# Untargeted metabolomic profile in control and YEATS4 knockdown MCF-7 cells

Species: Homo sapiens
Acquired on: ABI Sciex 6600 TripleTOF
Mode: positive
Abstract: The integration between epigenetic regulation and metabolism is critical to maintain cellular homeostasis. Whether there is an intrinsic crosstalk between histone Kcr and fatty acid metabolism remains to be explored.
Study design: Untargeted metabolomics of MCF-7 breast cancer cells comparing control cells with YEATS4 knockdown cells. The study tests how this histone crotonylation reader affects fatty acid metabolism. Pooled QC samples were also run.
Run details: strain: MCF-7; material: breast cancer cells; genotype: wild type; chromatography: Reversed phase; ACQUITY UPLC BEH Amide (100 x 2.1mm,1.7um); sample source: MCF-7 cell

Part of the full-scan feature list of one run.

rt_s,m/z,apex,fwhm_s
410,387.214,1.7e3,7
410,192.040,1.4e3,13
410,978.692,1.3e3,3
411,724.115,5.4e3,4
411,645.332,3.4e3,3
411,747.373,3.4e3,3
411,529.080,2.8e3,4
411,720.333,2.7e3,3
411,659.867,2.6e3,4
411,444.108,2.5e3,4
411,622.092,2.3e3,4
411,874.119,2.0e3,5
411,380.137,1.9e3,5
411,769.637,1.8e3,3
411,544.258,1.8e3,3
411,386.036,1.7e3,8
411,624.106,1.6e3,5
411,844.154,1.6e3,4
411,1011.226,1.1e4,4
411,683.120,9.2e3,5
411,1014.692,6.1e3,4
411,1006.705,5.5e3,4
411,662.101,5.3e3,6
411,546.225,3.3e3,3
411,554.104,3.2e3,2
411,858.149,3.0e3,4
411,536.187,2.6e3,8
411,690.141,2.2e3,6
411,347.023,2.2e3,9
411,768.408,2.1e3,5
411,539.347,2.0e3,4
411,916.446,1.8e3,4
411,364.079,1.8e3,14
411,708.110,1.7e3,6
411,948.524,1.6e3,3
411,761.143,1.4e3,3
412,564.074,9.6e3,6
412,580.041,9.4e3,6
412,675.133,8.6e3,4
412,133.065,6.8e3,4
412,734.338,6.2e3,3
412,702.098,5.9e3,6
412,370.067,5.1e3,9
412,279.170,4.8e3,87
412,416.240,4.7e3,5
412,619.281,4.5e3,3
412,311.192,4.0e3,7
412,767.126,3.4e3,6
412,195.010,3.3e3,6
412,317.205,2.7e3,9
412,517.294,2.5e3,4
412,461.207,2.3e3,3
412,437.560,2.3e3,3
412,119.038,2.3e3,13
412,1025.680,2.3e3,4
412,1033.208,2.2e3,4
412,752.066,2.1e3,5
412,546.052,2.0e3,6
412,1017.694,2.0e3,4
412,264.117,2.0e3,15
412,668.643,1.9e3,4
412,561.327,1.9e3,9
412,361.083,1.8e3,8
412,291.076,1.8e3,8
412,408.123,1.8e3,6
412,562.329,1.6e3,5
412,482.120,1.5e3,6
413,768.124,7.8e3,7
413,801.485,7.8e3,4
413,358.136,6.6e3,6
413,416.244,5.2e3,4
413,568.205,4.6e3,4
413,357.071,3.8e3,3
413,307.092,3.5e3,8
413,185.083,3.2e3,17
413,80.976,2.6e3,8
413,362.170,2.5e3,4
413,401.243,2.4e3,3
413,384.565,2.0e3,8
413,531.159,2.0e3,6
413,573.239,1.8e3,4
413,331.090,1.7e3,7
413,305.135,1.7e3,5
413,146.031,1.6e3,23
413,1184.570,1.4e3,3
413,82.055,1.4e3,39
413,189.166,1.4e3,44
413,225.215,4.8e3,38
413,404.229,4.8e3,4
413,218.158,4.4e3,5
413,397.182,4.0e3,11
413,347.179,3.2e3,5
413,365.153,2.2e3,7
413,953.010,2.2e3,4
413,452.063,2.1e3,8
413,174.092,1.7e3,4
413,680.143,1.4e3,3
414,310.101,1.0e4,11
414,83.062,4.6e3,7
414,756.421,4.5e3,3
414,456.225,3.1e3,4
414,248.170,2.8e3,3
414,374.110,2.7e3,4
414,237.205,2.0e3,44
414,1015.579,1.9e3,3
414,327.019,1.8e3,6
415,460.257,1.2e4,3
415,874.491,6.6e3,3
415,448.233,4.1e3,4
415,399.160,2.7e3,6
415,511.182,2.0e3,3
415,419.201,1.9e3,4
415,273.128,1.8e3,8
415,468.111,1.8e3,6
415,682.153,1.7e3,3
415,129.068,1.7e3,6
415,586.352,1.7e3,4
415,587.145,1.7e3,6
415,391.300,1.3e3,19
415,124.090,1.2e4,38
415,330.087,1.1e4,6
415,262.062,4.3e3,11
415,437.748,3.8e3,3
415,472.258,3.0e3,3
415,385.146,1.9e3,10
415,995.279,1.8e3,3
415,1010.181,1.6e3,4
415,572.301,1.5e3,3
415,260.126,1.5e3,16
415,261.166,1.5e3,19
416,988.196,2.0e3,6
416,268.113,1.9e3,13
416,363.211,1.7e3,6
416,303.190,1.4e3,5
417,347.038,6.2e3,8
417,897.176,2.1e3,3
417,194.039,1.3e4,4
417,519.149,1.2e4,4
417,875.190,1.1e4,3
417,445.079,7.4e3,3
417,195.023,7.3e3,4
417,536.102,7.0e3,4
417,326.059,6.5e3,8
417,180.094,5.1e3,3
417,214.056,4.9e3,4
417,558.083,4.3e3,3
417,90.057,4.1e3,3
417,619.098,3.8e3,3
417,250.000,2.4e3,4
417,821.140,2.0e3,3
417,483.066,2.0e3,2
417,649.107,2.0e3,6
418,538.137,1.2e4,3
418,112.054,1.1e4,4
418,511.118,6.6e3,3
418,315.071,5.9e3,4
418,378.086,4.9e3,3
418,97.031,4.4e3,9
418,637.164,3.5e3,4
418,360.075,3.3e3,3
418,535.118,3.3e3,3
418,779.207,2.4e3,4
418,579.329,1.4e3,4
419,287.098,1.2e4,3
419,274.102,9.3e3,3
419,516.152,9.1e3,3
419,158.050,9.1e3,3
419,420.178,6.4e3,4
419,269.088,5.7e3,3
419,729.076,4.9e3,4
419,616.070,4.4e3,4
419,292.114,4.1e3,4
419,546.226,3.1e3,4
419,241.091,2.8e3,3
419,857.972,2.6e3,4
419,857.726,2.6e3,4
419,314.099,2.5e3,3
419,800.115,2.1e3,4
419,535.246,1.9e3,4
419,571.162,1.7e3,7
419,292.994,1.7e3,4
419,274.981,1.6e3,4
419,857.470,1.5e3,5
419,612.209,1.4e3,4
419,589.068,1.4e4,4
419,809.045,3.8e3,3
419,605.037,3.7e3,4
419,227.075,1.5e3,9
419,611.051,1.4e3,6
419,192.039,1.4e3,14
420,345.085,6.7e3,9
420,303.599,5.0e3,4
420,459.191,3.3e3,3
420,507.301,2.3e3,6
420,855.457,2.2e3,4
420,962.528,1.8e3,4
420,606.287,1.8e3,12
420,471.201,1.7e3,4
420,196.080,1.6e3,26
421,487.281,1.1e4,10
421,515.222,2.2e3,3
421,98.073,1.7e3,13
421,307.093,1.6e3,13
421,631.820,1.5e3,4
422,590.144,1.4e4,6
422,186.083,6.0e3,7
422,144.070,3.2e3,6
422,606.118,3.2e3,7
422,342.181,2.6e3,4
422,81.047,1.5e3,29
422,457.212,1.4e3,15
422,339.110,5.6e3,4
422,508.191,5.2e3,7
422,661.864,5.0e3,3
422,661.615,3.9e3,3
422,881.816,3.9e3,3
422,193.036,1.4e3,5
423,564.324,6.8e3,5
423,416.231,5.8e3,5
423,313.076,4.9e3,3
423,589.310,4.8e3,3
423,291.094,4.0e3,3
423,238.047,3.4e3,5
424,275.182,4.9e3,5
424,1127.648,4.4e3,4
424,361.093,3.9e3,9
424,647.388,3.4e3,5
424,93.047,2.6e3,28
424,95.063,2.2e3,30
424,575.313,2.1e3,4
424,171.101,1.6e3,21
424,311.108,1.4e3,7
425,330.086,1.4e4,22
425,343.248,1.1e4,9
425,818.419,8.6e3,4
425,757.122,5.9e3,3
425,346.059,5.3e3,23
425,358.136,3.4e3,9
425,387.214,3.2e3,6
425,929.074,2.6e3,12
425,401.231,2.2e3,5
425,359.207,1.9e3,13
425,377.067,1.6e3,9
425,374.111,1.4e3,7
425,366.111,5.7e3,4
425,1187.113,3.4e3,3
425,400.247,3.3e3,7
425,1198.106,3.2e3,3
425,318.215,1.6e3,4
426,245.066,9.4e3,19
426,83.063,4.2e3,28
426,328.071,2.0e3,5
426,1005.514,1.8e3,3
426,88.024,1.6e3,13
427,134.031,9.4e3,14
427,98.978,7.1e3,32
427,324.058,5.4e3,5
427,586.261,5.3e3,3
427,793.469,4.0e3,4
427,378.072,3.6e3,4
427,1189.704,3.4e3,4
427,374.228,2.6e3,7
427,420.179,2.5e3,4
427,800.799,2.4e3,2
427,928.571,2.3e3,10
427,804.481,1.7e3,3
427,227.042,1.6e3,3
427,160.048,1.6e3,28
427,266.052,1.4e3,7
428,302.075,8.1e3,7
428,692.355,4.9e3,3
428,111.078,3.2e3,31
428,261.040,2.6e3,6
428,168.071,2.0e3,13
428,922.940,1.7e3,5
428,661.144,1.6e3,12
428,315.184,1.6e3,9
428,604.330,1.4e3,4
429,761.931,2.9e3,3
429,651.396,2.7e3,4
429,280.105,2.0e3,41
429,933.932,1.9e3,3
429,931.455,1.5e3,3
430,590.115,1.1e4,3
430,246.191,5.4e3,8
430,527.180,4.8e3,4
430,727.356,2.7e3,4
430,349.197,2.3e3,5
430,522.224,1.9e3,7
430,708.136,1.8e3,3
430,560.301,6.9e3,5
430,373.223,1.7e3,8
430,280.655,1.7e3,5
431,272.182,9.0e3,12
431,822.398,4.9e3,4
431,319.174,3.2e3,5
431,576.250,3.0e3,3
431,279.005,2.6e3,7
431,554.268,2.6e3,4
431,800.412,1.6e3,3
431,994.679,1.5e3,5
431,989.680,1.4e3,5
432,1131.208,8.2e3,5
432,1131.348,8.2e3,6
432,1134.490,7.9e3,6
432,1134.349,7.9e3,6
432,1134.204,7.6e3,5
432,1131.491,7.4e3,6
432,1133.785,6.9e3,5
432,1133.924,6.7e3,5
432,1131.063,6.7e3,5
432,1134.065,6.7e3,5
432,1133.639,6.2e3,5
432,1131.634,5.9e3,6
432,990.055,5.6e3,5
432,1134.773,5.5e3,6
432,990.180,5.0e3,5
432,1137.630,4.9e3,5
432,992.183,4.8e3,6
432,989.928,4.6e3,5
432,1133.495,4.6e3,5
432,1137.773,4.5e3,5
432,992.061,4.4e3,5
432,275.182,4.4e3,6
432,1131.779,4.2e3,6
432,1137.488,4.2e3,5
432,992.309,4.2e3,5
432,473.168,4.2e3,3
432,290.157,3.8e3,6
432,1131.921,3.8e3,5
432,1130.919,3.3e3,5
432,1137.206,3.3e3,5
432,1137.061,3.2e3,5
432,1137.918,3.1e3,5
432,989.806,3.0e3,4
432,1136.778,2.8e3,5
432,991.931,2.8e3,5
432,990.434,2.7e3,4
432,1136.919,2.4e3,5
432,880.161,2.2e3,5
432,1133.351,2.2e3,6
432,882.164,2.2e3,4
432,331.180,2.2e3,3
432,995.677,2.2e3,5
432,1136.632,2.1e3,4
432,880.052,2.1e3,4
432,990.557,2.0e3,7
432,994.926,2.0e3,5
432,882.053,2.0e3,4
432,991.812,1.9e3,6
432,517.142,1.8e3,12
432,661.354,1.8e3,6
432,881.945,1.7e3,6
432,995.056,1.7e3,5
432,882.716,1.7e3,3
432,882.498,1.7e3,5
432,180.093,1.6e3,11
432,880.385,1.6e3,4
432,1139.912,1.5e3,5
432,1140.057,1.4e3,4
432,1139.767,1.4e3,5
432,1140.485,1.3e3,4
433,283.030,7.6e3,7
433,1137.344,3.3e3,6
433,920.846,2.6e3,8
433,465.248,2.4e3,4
433,994.805,1.8e3,4
433,1035.702,1.7e3,7
433,1035.951,1.7e3,9
433,417.177,1.6e3,5
433,298.996,1.4e3,7
433,305.013,1.4e3,9
433,923.181,1.4e3,7
433,828.962,1.4e3,9
433,1038.324,1.4e3,9
434,261.046,7.5e3,9
434,248.044,7.4e3,17
434,567.337,4.8e3,4
434,920.734,2.0e3,8
434,1038.575,2.0e3,7
434,921.175,1.9e3,10
434,1035.826,1.8e3,7
434,1015.161,1.7e3,3
434,1038.450,1.3e3,8
434,865.409,1.3e3,4
434,276.166,1.3e4,4
434,328.088,9.6e3,3
434,263.098,9.3e3,4
434,669.828,7.5e3,3
434,112.053,6.7e3,10
434,148.065,6.3e3,3
434,679.156,3.1e3,5
434,344.064,2.7e3,3
434,347.204,1.5e3,4
434,400.162,1.5e3,5
435,72.082,7.5e3,21
435,847.465,3.9e3,5
435,904.393,2.7e3,3
435,424.236,2.6e3,5
435,504.199,2.6e3,5
